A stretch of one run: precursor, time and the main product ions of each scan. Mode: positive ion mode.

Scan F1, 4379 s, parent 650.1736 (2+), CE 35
#M/Z,norm. int.
852.6505,0.037
524.7852,0.261
524.1399,1.000
398.1636,0.036

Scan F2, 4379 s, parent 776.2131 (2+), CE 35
#M/Z,norm. int.
757.3874,0.257
732.2866,1.000
728.8961,0.925
687.3563,0.122
287.5658,0.262
246.5136,0.135

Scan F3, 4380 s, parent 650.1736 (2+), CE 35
#M/Z,norm. int.
524.1844,1.000
398.1120,0.060
183.9991,0.032

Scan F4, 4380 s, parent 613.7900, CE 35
#M/Z,norm. int.
604.9753,0.098
596.4813,0.172
595.4080,1.000
589.8637,0.073
586.1716,0.039
585.0173,0.085
577.2047,0.040
569.8647,0.136
568.3677,0.056
567.1456,0.205
559.7605,0.084
558.0574,0.267
551.3285,0.037
549.6136,0.058
531.2449,0.073
528.6224,0.068
492.1767,0.052
487.7914,0.294
469.7378,0.082
431.4174,0.117
423.1891,0.036
403.0676,0.028
378.0502,0.120
362.1428,0.113
361.0480,0.448
359.3143,0.130
343.9758,0.075
343.1503,0.135
342.1787,0.110
336.1375,0.080
335.1633,0.163
304.2192,0.024
253.1264,0.134

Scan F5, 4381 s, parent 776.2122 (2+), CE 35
#M/Z,norm. int.
1303.7887,0.160
915.7044,1.000
766.9339,0.313
762.8942,0.389
748.8342,0.490
743.9407,0.250
738.1528,0.686
716.4820,0.539
678.4142,0.699
644.9697,0.544
633.5909,0.339
613.6182,0.291
515.9946,0.389
507.2338,0.262
436.1627,0.228
425.7522,0.520
332.4240,0.320
307.3036,0.211

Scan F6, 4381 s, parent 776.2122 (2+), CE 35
#M/Z,norm. int.
759.2634,0.205
757.9664,0.681
750.9376,0.222
740.2929,0.204
731.8303,0.840
651.7925,0.191
650.3782,0.855
645.1458,0.436
613.6160,0.856
610.5837,0.372
591.4092,0.926
575.6437,0.331
544.3504,0.274
524.6400,0.239
506.9985,1.000
505.2475,0.138
478.3793,0.785
333.9749,0.618

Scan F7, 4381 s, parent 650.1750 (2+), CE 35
#M/Z,norm. int.
524.1772,1.000
398.1057,0.070

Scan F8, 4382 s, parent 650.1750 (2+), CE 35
#M/Z,norm. int.
852.7154,0.045
524.7301,0.299
524.0776,1.000
398.0939,0.030

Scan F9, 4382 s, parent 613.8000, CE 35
#M/Z,norm. int.
598.6412,0.035
596.0974,0.427
595.1928,0.532
590.2137,0.143
587.0924,0.070
585.1979,0.334
582.5984,0.074
581.4565,0.143
569.3315,0.070
567.9626,0.166
567.0317,0.489
538.8458,0.054
523.2389,0.066
508.8849,0.076
495.3499,0.159
483.4123,0.307
467.2462,0.483
455.8036,0.047
453.0319,0.122
451.3242,0.098
449.5421,0.155
432.3114,0.287
429.4894,0.090
395.3770,0.099
379.0817,0.086
361.0674,1.000
360.1130,0.261
356.9563,0.038
351.1442,0.198
345.1256,0.322
344.1490,0.517
342.2687,0.140
327.7833,0.094
314.8132,0.078
306.8196,0.119
253.0714,0.196

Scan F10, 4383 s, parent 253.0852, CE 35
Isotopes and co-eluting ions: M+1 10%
#M/Z,norm. int.
238.1445,0.161
224.9601,0.072
222.9656,0.023
196.8161,0.087
185.0562,0.049
182.2005,0.061
167.1643,0.025
155.0727,0.035
152.0095,0.092
150.9505,1.000
129.0142,0.105

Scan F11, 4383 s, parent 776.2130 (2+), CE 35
#M/Z,norm. int.
1458.9596,0.531
1297.3317,0.219
1281.2014,0.352
1200.8508,0.583
1189.5291,0.197
758.1539,1.000
730.4655,0.602
649.8349,0.624
617.6033,0.059
589.2524,0.278
230.3387,0.139

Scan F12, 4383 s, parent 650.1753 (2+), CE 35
#M/Z,norm. int.
524.1457,1.000
397.9858,0.021

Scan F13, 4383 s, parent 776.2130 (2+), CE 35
#M/Z,norm. int.
989.1473,0.199
947.7016,0.728
906.9225,0.105
758.9982,0.588
717.0891,0.727
713.2972,0.094
702.4645,1.000
689.5372,0.138
644.4341,0.402
617.3318,0.192
546.4296,0.171
525.2387,0.414
394.9782,0.138
385.1141,0.412
312.3030,0.159
293.2402,0.580

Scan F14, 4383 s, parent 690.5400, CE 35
#M/Z,norm. int.
610.5216,0.026
563.3748,0.125
549.5589,1.000
531.3876,0.059
528.0252,0.033
437.7811,0.021
399.0286,0.131

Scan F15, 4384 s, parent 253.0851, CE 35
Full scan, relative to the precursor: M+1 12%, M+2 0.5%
#M/Z,norm. int.
239.2059,0.054
238.1296,0.086
225.1602,0.312
182.1092,0.041
178.8023,0.041
166.2130,0.028
151.9108,0.110
151.0400,1.000
141.0374,0.029
128.8916,0.122

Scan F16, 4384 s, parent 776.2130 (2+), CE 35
#M/Z,norm. int.
1378.2198,0.357
981.3572,0.679
709.3974,0.360
635.3716,0.813
621.5620,0.495
592.5480,1.000
491.8058,0.412
375.1749,0.573

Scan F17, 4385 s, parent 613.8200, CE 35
#M/Z,norm. int.
596.1741,0.401
595.5587,0.247
594.7636,1.000
586.2397,0.297
569.0431,0.175
568.0491,0.333
559.4140,0.114
553.5502,0.041
552.4796,0.245
521.3266,0.200
487.0261,0.305
478.4020,0.239
472.3658,0.247
469.3109,0.091
442.1189,0.144
378.3511,0.248
366.3081,0.112
365.0552,0.057
361.9587,0.780
361.0848,0.889
345.1112,0.049
344.0071,0.291
343.0554,0.297
332.9928,0.330
315.1752,0.221
314.0421,0.179
307.2655,0.139
253.3201,0.396

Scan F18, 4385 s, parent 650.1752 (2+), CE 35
#M/Z,norm. int.
853.7391,0.029
817.7429,0.043
524.8005,1.000
524.1917,0.193

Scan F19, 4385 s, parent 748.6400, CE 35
#M/Z,norm. int.
740.7408,0.177
705.9272,0.124
561.4652,0.108
522.6923,0.364
496.1845,1.000

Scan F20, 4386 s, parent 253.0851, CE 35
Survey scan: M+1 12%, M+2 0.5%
#M/Z,norm. int.
251.3039,0.055
239.2203,0.063
238.1448,0.295
225.2034,0.161
185.0324,0.039
179.0472,0.040
175.1455,0.026
171.0723,0.028
169.1992,0.042
167.1115,0.033
151.8903,0.093
150.9988,1.000
128.8655,0.122
124.0728,0.021

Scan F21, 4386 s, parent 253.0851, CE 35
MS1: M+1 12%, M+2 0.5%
#M/Z,norm. int.
239.1128,0.086
238.0646,0.224
226.0024,0.039
225.0864,0.180
179.0573,0.038
171.1010,0.028
155.0838,0.032
151.9421,0.202
150.9796,1.000
128.9913,0.062

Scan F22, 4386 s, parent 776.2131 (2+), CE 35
#M/Z,norm. int.
1404.2457,0.326
908.6838,0.331
759.0158,1.000
717.6027,0.463
716.7623,0.179
587.9161,0.340
577.7442,0.769
557.0585,0.787
480.4597,0.617
377.3942,0.183
286.0662,0.415

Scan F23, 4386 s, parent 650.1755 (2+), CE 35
#M/Z,norm. int.
524.8241,1.000
524.1968,0.323

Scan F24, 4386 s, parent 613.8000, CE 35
#M/Z,norm. int.
605.0656,0.055
598.7701,0.122
596.0401,0.202
595.1848,1.000
591.0289,0.026
581.1558,0.143
579.0647,0.028
578.2118,0.113
569.3714,0.047
568.1086,0.067
567.1711,0.168
560.2547,0.139
554.2955,0.030
552.3101,0.028
509.2277,0.053
488.1484,0.049
487.5084,0.143
486.4070,0.033
483.4692,0.089
436.4115,0.026
407.2296,0.075
387.3297,0.045
384.2430,0.060
362.2573,0.065
361.1165,0.504
360.1609,0.048
345.1204,0.028
343.1893,0.073
342.2029,0.256
332.7833,0.048
317.0208,0.053
315.1300,0.053
254.0385,0.089
253.2074,0.078
194.1255,0.057

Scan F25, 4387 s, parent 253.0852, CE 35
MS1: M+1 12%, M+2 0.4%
#M/Z,norm. int.
239.0428,0.047
238.0469,0.346
225.9693,0.038
225.1434,0.160
207.7699,0.029
197.0748,0.078
185.1292,0.037
179.1360,0.039
169.9368,0.054
152.0347,0.251
151.0196,1.000
129.0521,0.056

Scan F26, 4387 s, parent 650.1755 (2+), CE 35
#M/Z,norm. int.
853.3600,0.034
525.2747,0.149
524.5518,1.000
185.0330,0.024

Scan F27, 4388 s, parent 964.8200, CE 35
#M/Z,norm. int.
790.4549,0.613
713.2194,1.000

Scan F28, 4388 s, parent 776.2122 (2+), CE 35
#M/Z,norm. int.
1378.7225,0.400
1155.4521,0.595
869.8390,0.737
795.4747,0.553
759.2733,1.000
656.6569,0.098
647.4829,0.439
525.1337,0.534
506.8466,0.406
475.5553,0.201
326.3096,0.093

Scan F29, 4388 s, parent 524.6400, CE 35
#M/Z,norm. int.
407.6755,0.033
399.3497,0.078
398.3806,1.000

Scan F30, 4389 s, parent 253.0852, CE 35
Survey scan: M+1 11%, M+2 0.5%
#M/Z,norm. int.
239.1396,0.054
238.0360,0.138
226.2490,0.098
225.1708,0.094
198.2341,0.064
197.1128,0.057
195.0842,0.030
185.0690,0.043
151.8995,0.227
150.9422,1.000
129.0249,0.095
103.0329,0.055

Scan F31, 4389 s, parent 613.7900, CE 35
#M/Z,norm. int.
595.9869,0.650
594.9330,1.000
575.3769,0.525
570.5563,0.797
543.3407,0.145
509.3818,0.351
313.3177,0.200
253.2194,0.282

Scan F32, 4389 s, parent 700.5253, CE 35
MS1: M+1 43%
#M/Z,norm. int.
682.5724,0.175
670.7089,0.170
653.7972,0.031
568.5167,0.045
559.4434,0.088
447.9143,0.076
388.1647,0.062
364.3505,1.000
337.2983,0.246

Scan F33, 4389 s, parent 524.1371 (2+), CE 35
#M/Z,norm. int.
418.5508,0.021
407.3622,0.035
398.3658,1.000

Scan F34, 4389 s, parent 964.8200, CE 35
#M/Z,norm. int.
920.8297,0.090
846.0292,0.426
805.6588,0.192
791.5862,0.517
756.5812,0.204
528.7141,1.000

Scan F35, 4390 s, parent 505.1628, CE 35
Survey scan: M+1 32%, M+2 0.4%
#M/Z,norm. int.
253.0724,1.000

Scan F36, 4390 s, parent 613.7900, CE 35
#M/Z,norm. int.
596.3868,0.148
595.4731,1.000
575.1530,0.231
567.1348,0.325
429.0112,0.211
362.1368,0.103
361.2515,0.570
344.3847,0.333
341.4246,0.113
333.2476,0.170
316.1302,0.366
266.7832,0.151

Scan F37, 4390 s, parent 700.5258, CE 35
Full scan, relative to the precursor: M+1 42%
#M/Z,norm. int.
682.4394,0.169
672.1274,0.033
668.7319,0.022
574.6599,0.035
574.0026,0.137
364.3426,1.000
337.2425,0.247
284.2856,0.024
266.2986,0.112

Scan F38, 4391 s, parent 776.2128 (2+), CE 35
#M/Z,norm. int.
1429.7653,0.067
1335.5659,0.097
1087.5240,0.120
1058.6255,0.082
1057.8950,0.034
1004.9377,0.124
1001.2592,0.378
917.4067,0.092
830.7886,0.124
759.9759,0.330
758.8509,0.403
732.4241,0.213
731.2778,0.034
730.5251,0.046
724.2027,0.042
703.8239,0.149
656.1063,0.084
617.7061,0.139
560.3929,0.124
524.8871,1.000
508.0289,0.154
506.9057,0.199
496.6932,0.051
489.6700,0.107
447.2523,0.130
446.3265,0.555
319.4093,0.038
255.0443,0.135

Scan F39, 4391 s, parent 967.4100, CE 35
#M/Z,norm. int.
964.0139,0.236
948.9448,0.853
929.3602,0.421
884.5195,1.000
752.2393,0.790
700.1702,0.304
685.6273,0.490
669.5298,0.304
364.3005,0.241

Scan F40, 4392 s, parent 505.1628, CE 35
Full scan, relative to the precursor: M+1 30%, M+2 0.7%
#M/Z,norm. int.
253.1608,1.000

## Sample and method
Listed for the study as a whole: food metagenome, blank sample
Acquired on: LTQ-FT (Thermo Fisher Scientific)
Sample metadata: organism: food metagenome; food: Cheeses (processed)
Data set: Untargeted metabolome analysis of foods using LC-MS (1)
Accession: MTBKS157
